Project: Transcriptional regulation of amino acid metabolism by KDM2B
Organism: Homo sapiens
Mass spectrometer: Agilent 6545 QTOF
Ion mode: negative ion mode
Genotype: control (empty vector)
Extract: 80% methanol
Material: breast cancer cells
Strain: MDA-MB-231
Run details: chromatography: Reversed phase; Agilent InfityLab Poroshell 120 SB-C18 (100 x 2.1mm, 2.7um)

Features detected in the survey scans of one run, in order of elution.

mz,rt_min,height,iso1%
283.0012,9.47,5.6e4,-
273.1346,9.47,4.3e4,-
285.0170,9.49,5.3e4,-
609.2604,9.51,1.3e5,74
375.1000,9.53,1.1e5,24
189.0179,9.53,4.3e4,-
281.0452,9.53,3.8e4,-
343.0893,9.54,2.3e5,14
176.9971,9.54,1.3e5,-
373.0840,9.57,1.6e5,17
273.1250,9.57,4.8e4,-
703.2109,9.57,4.0e4,53
379.0972,9.58,2.6e5,19
387.0790,9.58,1.2e5,19
293.0066,9.58,8.7e4,-
297.0363,9.58,4.1e4,-
209.0034,9.59,1.5e5,-
334.9974,9.59,7.1e4,-
234.0255,9.59,6.6e4,-
258.1714,9.59,6.1e4,-
451.0254,9.59,4.8e4,21
269.0054,9.59,6.2e4,-
231.0499,9.60,1.0e5,-
265.0324,9.63,5.6e4,-
343.1402,9.63,3.6e4,-
361.1505,9.64,4.8e4,23
191.0340,9.65,5.4e4,-
285.0011,9.67,4.8e4,-
866.3566,9.68,8.1e4,90
245.0018,9.69,8.1e4,-
257.1397,9.69,7.0e4,19
438.1343,9.69,5.3e4,-
477.2725,9.72,3.0e5,24
243.1235,9.72,1.3e5,13
294.9823,9.73,3.9e4,-
909.4546,9.76,4.9e4,90
891.4643,9.77,1.8e5,99
914.4682,9.77,1.0e5,106
241.0105,9.79,2.7e5,-
333.0184,9.79,1.1e5,-
285.0165,9.79,5.1e4,-
408.1243,9.79,4.5e4,-
955.9847,9.79,4.3e4,-
256.1551,9.80,7.8e4,-
801.8354,9.81,5.3e4,62
885.8640,9.82,6.3e4,84
265.0105,9.82,5.3e4,-
245.1395,9.82,4.1e4,-
144.9907,9.84,1.1e5,-
359.1350,9.84,4.0e4,-
229.1077,9.85,5.3e4,-
213.1125,9.89,5.0e4,18
231.1233,9.90,2.1e5,-
336.1926,9.90,6.6e4,19
145.0860,9.91,2.0e5,-
383.1615,9.93,4.7e4,29
125.0958,9.96,6.6e4,10
379.1428,9.97,5.4e4,15
361.1504,9.97,5.3e4,25
355.0205,9.99,1.5e5,-
371.0593,10.00,9.3e4,19
287.0322,10.00,8.5e4,-
334.9974,10.00,6.8e4,-
206.0326,10.00,3.9e4,-
825.9202,10.01,1.3e5,106
245.0017,10.01,1.3e5,-
289.0117,10.01,7.5e4,-
269.0059,10.02,6.6e4,-
245.1392,10.02,4.6e4,-
434.0833,10.03,5.8e4,-
724.1314,10.03,4.3e4,32
437.0076,10.03,3.9e4,-
310.0017,10.03,3.8e4,-
345.0384,10.03,3.6e4,-
421.0373,10.04,3.3e5,19
411.0085,10.04,1.1e5,15
375.0295,10.04,9.2e4,18
324.9929,10.04,5.8e4,-
405.0006,10.04,4.3e4,-
498.9800,10.04,4.2e4,19
237.0766,10.05,1.6e5,-
295.0208,10.06,4.1e4,-
206.0164,10.06,3.6e4,-
315.0278,10.07,8.0e4,-
466.1656,10.07,4.1e4,32
325.0125,10.08,5.7e4,-
203.1281,10.12,9.0e4,-
259.1183,10.14,7.2e4,-
803.8418,10.14,4.6e4,91
243.0059,10.15,4.2e4,-
476.0928,10.16,2.2e5,20
279.0074,10.16,2.1e5,-
490.0877,10.16,2.0e5,23
281.0055,10.16,5.2e4,-
376.1339,10.16,4.3e4,-
522.1006,10.16,4.0e4,31
319.0023,10.17,1.4e5,-
381.0193,10.17,9.8e4,-
324.9929,10.17,6.0e4,-
257.0457,10.17,8.2e4,-
